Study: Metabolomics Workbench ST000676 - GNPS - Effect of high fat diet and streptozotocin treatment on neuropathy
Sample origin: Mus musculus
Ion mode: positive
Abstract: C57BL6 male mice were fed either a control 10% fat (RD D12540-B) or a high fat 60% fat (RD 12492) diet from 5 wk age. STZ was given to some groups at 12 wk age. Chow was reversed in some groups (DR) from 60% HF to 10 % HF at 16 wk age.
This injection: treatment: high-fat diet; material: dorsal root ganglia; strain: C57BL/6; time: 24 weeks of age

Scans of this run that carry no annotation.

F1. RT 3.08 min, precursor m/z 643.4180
165.0908	4
247.2022	4
256.2979	15
257.3037	15
258.3077	6
291.2275	4
563.3203	4
571.8416	5
634.9002	100
643.4156	96

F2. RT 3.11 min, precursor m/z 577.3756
121.0643	4
299.3122	5
413.2773	5
475.3601	4
497.2828	6
505.7961	11
519.3608	9
568.8657	86
569.3708	6
577.3754	100

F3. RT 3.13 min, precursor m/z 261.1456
98.9762	100
99.9803	43
99.9863	32
158.9970	80
159.0125	29
160.0006	58
201.0538	41
226.1454	43
232.1727	35
261.1451	54

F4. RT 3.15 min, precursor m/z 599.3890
71.0869	3
121.0636	4
219.1742	3
247.2024	3
291.2283	4
527.8046	6
539.2954	2
590.8754	93
591.3278	3
599.3917	100

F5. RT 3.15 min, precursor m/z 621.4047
71.0866	2
121.0629	3
165.0891	4
247.2057	2
291.2335	6
343.3703	3
549.8256	7
612.8895	77
613.4017	3
621.4044	100

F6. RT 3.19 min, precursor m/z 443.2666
308.2427	3
309.2108	84
323.2268	56
327.2295	2
341.2280	2
365.2274	3
383.2461	24
443.2664	100

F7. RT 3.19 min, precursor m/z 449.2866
59.0622	26
104.9906	7
315.2312	8
367.2845	100
389.2615	28

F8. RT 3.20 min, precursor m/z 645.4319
301.0804	4
301.1402	100
367.2819	14
585.2740	3
585.3987	4

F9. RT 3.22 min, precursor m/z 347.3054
83.0839	6
96.0914	10
253.2613	19
254.2643	12
255.2203	6
255.2612	20
306.2730	30
328.2466	5
329.2966	100
329.3171	12

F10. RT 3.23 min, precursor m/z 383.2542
239.1671	3
301.1414	35
309.2151	4
323.2254	100
324.2387	3
341.2216	3
366.3834	2
383.2546	90

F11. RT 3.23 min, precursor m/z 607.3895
282.3076	2
301.1408	57
323.2274	27
329.2435	44
329.3208	2
487.2434	1
547.2587	8
598.8810	2
607.3939	100

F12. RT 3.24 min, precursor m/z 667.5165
282.3152	4
301.1340	1
309.2090	18
323.2260	11
341.2391	1
383.2507	3
607.3282	1
607.4998	11
631.6199	2
667.5179	100

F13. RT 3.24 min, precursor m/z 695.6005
329.2368	2
350.1774	2
350.3085	6
351.3087	100
368.2910	3
580.5364	15
580.5677	3
686.9550	6
695.6013	40

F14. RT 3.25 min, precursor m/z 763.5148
309.2067	11
383.2511	4
401.2545	6
635.4839	10
635.5159	4
653.5074	7
653.5256	5
727.5297	17
727.5556	7
763.5186	100

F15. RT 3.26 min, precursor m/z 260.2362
98.9752	36
132.0800	3
133.0876	3
140.0006	13
147.1038	4
158.9978	12
159.0329	9
200.0216	3
200.0567	3
260.2369	100

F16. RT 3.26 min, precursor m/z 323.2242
104.9926	1
181.0550	1
240.1142	1
262.9785	3
281.1562	1
287.2701	1
304.9034	2
305.2099	2
305.2570	5
323.2255	100

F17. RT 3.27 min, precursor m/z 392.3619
149.0226	100
150.0257	49
167.0322	12
168.0362	6
234.2034	5
279.1566	5
280.1624	9
322.3102	6
351.3079	8
392.3564	14

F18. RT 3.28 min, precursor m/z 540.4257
191.1068	29
207.1059	14
235.0936	10
253.1052	24
253.1193	14
327.2079	9
505.0846	8
522.4229	12
523.4001	62
540.4313	100

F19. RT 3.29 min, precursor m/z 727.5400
309.2044	22
342.3730	39
367.2866	5
383.2460	6
415.2900	4
443.2761	23
449.3026	12
533.2639	4
667.5220	100
727.5312	19

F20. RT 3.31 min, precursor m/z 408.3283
81.0192	17
149.0230	50
178.1209	8
206.1508	12
220.1667	9
221.1738	86
250.1772	100
266.1710	31
362.3029	25
391.2847	40

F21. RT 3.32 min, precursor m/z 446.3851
59.0630	21
60.0621	4
168.1211	5
405.2137	5
405.2568	7
405.3264	5
411.3000	3
411.3381	11
429.3118	3
446.3857	100

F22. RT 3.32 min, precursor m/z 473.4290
59.0620	2
88.0788	2
88.1132	75
301.1385	2
353.2267	2
405.2951	2
413.2608	14
417.2092	2
473.4309	100

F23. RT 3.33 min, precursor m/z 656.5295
133.0860	2
270.3162	82
271.3196	60
357.3392	2
574.3855	3
639.3504	2
639.4182	3
639.5132	14
656.5277	100

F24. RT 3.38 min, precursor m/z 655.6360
270.3153	100
638.3386	12
655.6352	60

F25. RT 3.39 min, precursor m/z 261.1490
98.9747	100
99.9793	71
140.0013	72
141.0055	35
158.9959	61
159.0363	45
160.0418	39
201.0639	36
220.0897	23
244.1913	72

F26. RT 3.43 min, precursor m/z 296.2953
121.0263	3
149.0226	100
205.0853	16
279.1590	21
296.2958	12

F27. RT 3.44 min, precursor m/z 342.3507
59.0626	17
282.3105	5
284.2936	28
300.3209	2
301.1404	100
324.3296	8
324.3648	7
325.3143	2

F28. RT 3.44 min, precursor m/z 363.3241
127.0716	1
149.0227	4
209.1501	10
251.0471	2
251.1971	32
328.2897	1
328.3024	1
346.2854	1
346.3053	2
363.3222	100

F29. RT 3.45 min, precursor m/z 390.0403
111.0437	38
129.0551	35
150.0273	51
167.0272	56
348.9947	87
349.0474	97
355.2628	52
355.2853	98
373.3009	100
373.3275	97

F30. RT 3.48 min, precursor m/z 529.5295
256.2633	100
529.5283	68

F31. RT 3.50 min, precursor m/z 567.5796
270.3116	2
270.3252	5
284.1725	2
284.2946	100
298.3077	16
413.2647	3
463.2329	2
507.2282	3
567.5823	27

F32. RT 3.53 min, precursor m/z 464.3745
74.0973	100
88.1145	9
124.9994	13
223.0671	9
341.0224	16
363.2370	16
423.2541	19
423.3189	11
429.0917	47
429.3696	16

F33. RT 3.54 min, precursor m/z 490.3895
100.1121	21
180.9783	11
305.0916	5
332.2902	42
361.1593	18
417.2197	46
430.2590	10
455.3518	4
473.2827	100
490.3948	82

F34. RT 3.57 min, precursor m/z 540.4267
191.1040	30
207.1014	6
211.0963	7
235.0951	11
253.1045	29
271.1186	6
385.2894	7
505.3912	7
523.3973	72
540.4271	100

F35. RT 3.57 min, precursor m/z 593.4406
89.0601	4
133.0857	4
177.1120	4
284.2948	70
284.3313	5
293.2811	3
296.3316	10
310.3112	41
584.9255	22
593.4421	100

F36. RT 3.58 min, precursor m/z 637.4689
296.2878	11
310.3090	5
327.0787	15
328.0850	7
328.3172	21
340.3614	11
605.6021	4
620.6254	7
628.9548	17
637.4667	100

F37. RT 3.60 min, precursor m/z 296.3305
121.0284	3
149.0230	96
205.0854	15
279.1598	18
296.3307	100

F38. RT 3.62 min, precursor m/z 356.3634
57.0765	1
59.0630	62
88.1160	2
296.2992	5
298.3129	15
338.3391	9
338.3643	4
338.3864	5
339.3268	10
356.3648	100

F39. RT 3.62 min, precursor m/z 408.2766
71.0872	4
113.1321	3
149.0227	100
167.0330	17
261.1506	4
279.1564	10
346.2381	3
348.2581	27
391.2845	65
408.2789	42

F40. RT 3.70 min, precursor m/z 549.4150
89.0610	3
133.0861	5
177.1095	3
270.3151	19
271.3188	19
317.1097	9
489.2510	22
513.1719	3
540.9013	22
549.4144	100

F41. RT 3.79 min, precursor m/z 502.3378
229.1430	9
247.1981	9
289.0971	8
291.2312	9
345.1574	8
359.2019	11
401.2248	79
457.2865	100
467.3817	16
485.3507	32

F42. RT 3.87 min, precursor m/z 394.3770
59.0628	57
149.0225	14
150.0272	21
151.0282	20
152.0312	10
169.0453	4
281.1734	5
358.3103	3
377.2563	17
394.3791	100

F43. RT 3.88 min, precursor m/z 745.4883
191.1433	2
354.3711	2
354.4136	1
686.4714	1
745.4891	100

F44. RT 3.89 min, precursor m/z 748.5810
184.0736	4
357.1972	2
358.3029	9
358.3277	4
358.3624	5
413.2657	100
633.5646	8
731.4068	4
748.5826	22

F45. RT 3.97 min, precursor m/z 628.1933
223.0580	23
281.0528	19
341.0173	20
355.0727	83
355.2144	18
371.1020	100
429.0885	15
445.1142	23
453.3568	28
628.1956	88

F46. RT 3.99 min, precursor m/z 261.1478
98.9776	100
99.9793	22
140.0037	32
141.0021	14
158.9967	20
159.0346	20
159.9966	23
200.9220	17
201.0538	10
244.1467	14

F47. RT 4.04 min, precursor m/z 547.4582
284.3337	4
417.2246	5
417.3374	7
418.2199	10
474.2846	13
512.4270	3
529.3868	6
530.3513	47
530.4327	100
547.4571	20

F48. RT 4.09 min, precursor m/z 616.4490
88.1123	7
284.3300	45
285.3392	4
338.3362	10
338.3507	2
338.3775	18
616.4457	100

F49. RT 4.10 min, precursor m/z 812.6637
284.3298	68
529.3479	3
627.5273	5
752.3632	4
812.6746	100

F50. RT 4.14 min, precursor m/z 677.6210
284.3311	59
285.3341	100
286.3373	62
287.3409	15
394.3666	2
677.6182	70

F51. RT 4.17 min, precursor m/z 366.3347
88.1131	100
110.0606	4
279.0932	3
296.3302	2
348.3268	16
366.3366	39

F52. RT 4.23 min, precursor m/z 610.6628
284.3307	100
285.3345	5
425.3994	2
610.6609	12

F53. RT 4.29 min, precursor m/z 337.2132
59.0628	100
279.0870	2
320.2920	3
320.3129	6
337.2134	64

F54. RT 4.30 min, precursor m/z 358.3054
165.0645	4
229.0408	4
256.9670	15
298.3120	9
323.3355	6
340.3647	4
341.0931	100
341.3024	5
341.3475	3
358.3067	64

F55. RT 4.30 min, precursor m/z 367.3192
88.1130	40
89.0707	1
89.1163	14
149.0285	1
266.1757	1
280.1018	1
322.2962	1
322.3102	2
349.3296	6
367.3236	100

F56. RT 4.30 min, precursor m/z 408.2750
71.0866	3
113.1327	3
149.0226	100
167.0336	16
261.1447	3
279.1578	10
391.2829	60
408.2796	6

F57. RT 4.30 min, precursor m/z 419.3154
57.0712	4
71.0880	13
85.1025	7
127.1501	12
149.0232	43
167.0401	3
275.1591	12
293.1649	12
293.1802	10
419.3192	100

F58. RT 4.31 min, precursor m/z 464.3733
74.0978	35
88.1097	1
98.0942	2
284.3305	5
391.2724	2
447.1233	2
447.3501	3
447.3838	5
447.4060	10
464.3703	100

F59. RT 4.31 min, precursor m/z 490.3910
83.0905	4
100.1123	35
212.1359	6
285.1380	2
361.1856	21
361.1992	4
417.2670	2
455.3464	4
473.3112	19
490.3923	100

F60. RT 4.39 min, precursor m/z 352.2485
74.0978	100
251.1339	3
270.2811	14
270.3114	3
289.9091	3
334.3134	4
334.3405	6
335.2756	7
335.2922	6
352.2473	80
